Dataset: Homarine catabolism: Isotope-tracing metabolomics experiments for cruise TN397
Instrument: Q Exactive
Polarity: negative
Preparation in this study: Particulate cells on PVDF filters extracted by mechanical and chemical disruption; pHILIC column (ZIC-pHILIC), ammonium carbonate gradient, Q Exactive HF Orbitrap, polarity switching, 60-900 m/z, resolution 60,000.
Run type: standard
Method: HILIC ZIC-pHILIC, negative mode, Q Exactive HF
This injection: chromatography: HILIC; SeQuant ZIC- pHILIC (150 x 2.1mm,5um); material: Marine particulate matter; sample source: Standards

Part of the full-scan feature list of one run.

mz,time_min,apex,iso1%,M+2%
120.0192,8.45,6.4e4,-,-
212.2356,8.45,5.7e4,-,-
94.9307,8.45,5.5e4,-,-
103.0390,8.45,5.1e4,-,-
93.0196,8.47,8.5e4,-,-
82.9598,8.47,7.6e4,-,-
78.9178,8.47,5.5e4,-,-
128.0092,8.47,5.0e4,-,-
257.9393,8.47,4.3e4,-,-
130.0401,8.50,4.6e5,-,-
122.0349,8.50,3.4e5,-,-
121.0397,8.50,1.5e5,-,-
119.0605,8.50,1.3e5,-,-
104.0243,8.50,8.6e4,-,-
123.0666,8.50,6.9e4,-,-
100.0029,8.51,5.8e4,-,-
154.9466,8.53,3.9e5,-,-
168.0494,8.53,1.4e5,-,-
173.9569,8.53,1.4e5,-,-
112.0142,8.53,1.1e5,-,-
61.0043,8.53,9.4e4,-,-
87.0188,8.53,9.0e4,-,-
76.0028,8.53,7.4e4,-,-
212.1316,8.53,4.4e4,-,-
208.9343,8.54,1.4e5,-,-
232.9246,8.54,1.4e5,-,-
174.9542,8.54,9.0e4,-,-
210.9314,8.54,7.4e4,-,-
129.0548,8.54,5.9e4,-,-
235.9534,8.56,1.2e5,-,-
61.0360,8.56,1.2e5,-,-
283.6373,8.57,5.1e4,-,-
61.0174,8.59,4.0e5,-,-
141.0006,8.59,1.0e5,-,-
228.0697,8.59,7.7e4,-,-
216.0889,8.60,7.4e4,-,-
114.9350,8.60,6.8e4,-,-
471.9433,8.62,1.1e5,-,-
210.0785,8.62,5.4e4,-,-
195.9056,8.62,4.4e4,-,-
134.0350,8.63,5.1e5,-,-
66.0085,8.63,4.8e5,-,-
131.0354,8.63,4.4e5,-,-
163.0618,8.63,4.3e5,-,-
147.0668,8.63,3.7e5,-,-
171.0670,8.63,3.5e5,-,-
159.0669,8.63,3.3e5,-,-
135.0667,8.63,3.1e5,-,-
108.0556,8.63,2.8e5,-,-
175.0619,8.63,2.7e5,-,-
186.0780,8.63,2.6e5,-,-
108.0192,8.63,2.4e5,-,-
177.0776,8.63,2.3e5,-,-
162.0666,8.63,2.2e5,-,-
173.0825,8.63,2.1e5,-,-
160.0621,8.63,2.0e5,-,-
96.9590,8.63,2.0e5,-,-
149.0461,8.63,2.0e5,-,-
189.0776,8.63,1.9e5,-,-
84.0192,8.63,1.9e5,-,-
146.0715,8.63,1.9e5,-,-
134.0714,8.63,1.8e5,-,-
200.0937,8.63,1.8e5,-,-
172.0622,8.63,1.8e5,-,-
119.0241,8.63,1.6e5,-,-
161.0459,8.63,1.5e5,-,-
144.0559,8.63,1.4e5,-,-
202.0732,8.63,1.3e5,-,-
133.0398,8.63,1.2e5,-,-
152.0458,8.63,1.2e5,-,-
98.0349,8.63,1.1e5,-,-
94.0400,8.63,1.1e5,-,-
160.0509,8.63,1.1e5,-,-
140.0456,8.63,1.1e5,-,-
139.0504,8.63,9.8e4,-,-
165.0775,8.63,9.8e4,-,-
151.0617,8.63,9.6e4,-,-
190.0729,8.63,9.5e4,-,-
225.0893,8.63,9.1e4,-,-
174.0778,8.63,8.8e4,-,-
112.0394,8.63,8.6e4,-,-
112.0505,8.63,8.5e4,-,-
135.0554,8.63,8.5e4,-,-
110.0237,8.63,8.5e4,-,-
104.0243,8.63,8.4e4,-,-
173.0461,8.63,8.2e4,-,-
164.0459,8.63,7.9e4,-,-
184.0622,8.63,7.9e4,-,-
201.0778,8.63,7.5e4,-,-
138.0300,8.63,7.2e4,-,-
164.0823,8.63,6.0e4,-,-
95.0604,8.63,5.8e4,-,-
239.1399,8.63,4.9e4,-,-
129.0296,8.63,4.2e4,-,-
121.0510,8.66,3.2e5,-,-
65.9974,8.66,2.3e5,-,-
69.0082,8.66,1.5e5,-,-
116.0343,8.66,4.8e4,-,-
140.0707,8.66,4.2e4,-,-
101.0233,8.68,3.8e5,-,-
77.9685,8.68,9.6e4,-,-
213.0738,8.71,1.5e5,-,-
283.0785,8.72,4.3e5,13,-
61.0013,8.72,2.8e5,-,-
117.9276,8.72,6.9e4,-,-
142.0502,8.72,5.2e4,-,-
235.1212,8.72,5.1e4,-,-
119.0339,8.74,8.7e4,-,-
256.0594,8.75,3.1e5,-,-
100.0393,8.75,2.1e5,-,-
471.9434,8.75,5.0e4,-,-
220.0830,8.75,4.9e4,-,-
258.0566,8.77,1.3e5,-,-
80.0107,8.78,4.9e4,-,-
337.9065,8.78,4.4e4,-,-
293.1762,8.80,4.3e4,-,-
76.9868,8.81,1.5e5,-,-
784.1507,8.83,4.8e5,34,-
66.0085,8.83,3.8e5,-,-
157.0512,8.83,3.1e5,-,-
84.0080,8.83,2.1e5,-,-
125.0346,8.83,1.5e5,-,-
116.0244,8.83,1.3e5,-,-
179.0570,8.83,1.1e5,-,-
108.0386,8.83,7.9e4,-,-
162.0777,8.83,7.8e4,-,-
202.0731,8.83,7.3e4,-,-
161.0825,8.83,6.4e4,-,-
84.0273,8.83,5.8e4,-,-
134.0463,8.83,5.0e4,-,-
123.0667,8.83,4.7e4,-,-
99.0553,8.83,4.3e4,-,-
103.0390,8.84,6.6e4,-,-
171.1383,8.84,5.2e4,-,-
345.0976,8.86,1.8e5,-,-
297.9729,8.86,1.3e5,-,-
257.9393,8.86,5.3e4,-,-
214.0800,8.88,1.0e5,-,-
151.0447,8.89,1.1e5,-,-
151.0387,8.89,4.9e4,-,-
134.8938,8.89,4.2e4,-,-
79.9562,8.91,3.0e5,-,-
133.0146,8.91,1.5e5,-,-
61.0363,8.91,1.1e5,-,-
61.0175,8.92,4.1e5,-,-
61.1151,8.92,2.3e5,-,-
61.0022,8.92,1.9e5,-,-
94.9307,8.92,5.7e4,-,-
85.0395,8.92,5.5e4,-,-
335.0955,8.94,1.1e5,-,-
249.0221,8.95,1.4e5,-,-
456.1011,8.95,1.1e5,-,-
125.0057,8.95,9.5e4,-,-
139.0506,8.95,4.8e4,-,-
171.1384,8.95,4.3e4,-,-
226.9277,8.95,4.2e4,-,-
125.0038,8.98,5.3e4,-,-
107.0433,9.00,2.8e5,-,-
146.0352,9.00,7.7e4,-,-
161.0826,9.00,7.0e4,-,-
123.0190,9.00,6.6e4,-,-
140.0456,9.00,6.5e4,-,-
200.0937,9.00,5.1e4,-,-
184.0618,9.00,4.8e4,-,-
98.0348,9.00,4.8e4,-,-
127.0502,9.00,4.7e4,-,-
72.9919,9.01,9.4e4,-,-
271.0043,9.01,7.2e4,-,-
120.0193,9.01,6.0e4,-,-
104.0243,9.01,5.8e4,-,-
190.0730,9.01,5.7e4,-,-
137.0459,9.01,4.6e4,-,-
356.1201,9.03,2.7e5,-,-
157.0114,9.03,6.2e4,-,-
129.0548,9.03,5.3e4,-,-
392.5740,9.03,5.1e4,-,-
114.9350,9.04,4.1e4,-,-
308.9954,9.06,1.2e5,-,-
61.0044,9.06,9.0e4,-,-
154.0866,9.06,5.1e4,-,-
214.0808,9.07,1.0e5,-,-
82.9598,9.07,6.4e4,-,-
61.0271,9.09,1.1e5,-,-
185.0827,9.09,4.8e4,-,-
76.0028,9.10,8.9e4,-,-
107.0370,9.10,5.7e4,-,-
73.0157,9.12,4.7e4,-,-
210.9315,9.12,4.4e4,-,-
61.0019,9.15,8.7e4,-,-
61.0175,9.16,4.9e5,-,-
154.0865,9.18,5.4e4,-,-
171.1384,9.18,5.2e4,-,-
157.0114,9.18,4.2e4,-,-
112.0142,9.19,5.4e4,-,-
133.0591,9.21,5.8e4,-,-
80.0107,9.21,5.1e4,-,-
258.0565,9.23,7.4e4,-,-
256.0595,9.24,2.0e5,-,-
208.9342,9.24,9.1e4,-,-
173.0461,9.24,6.0e4,-,-
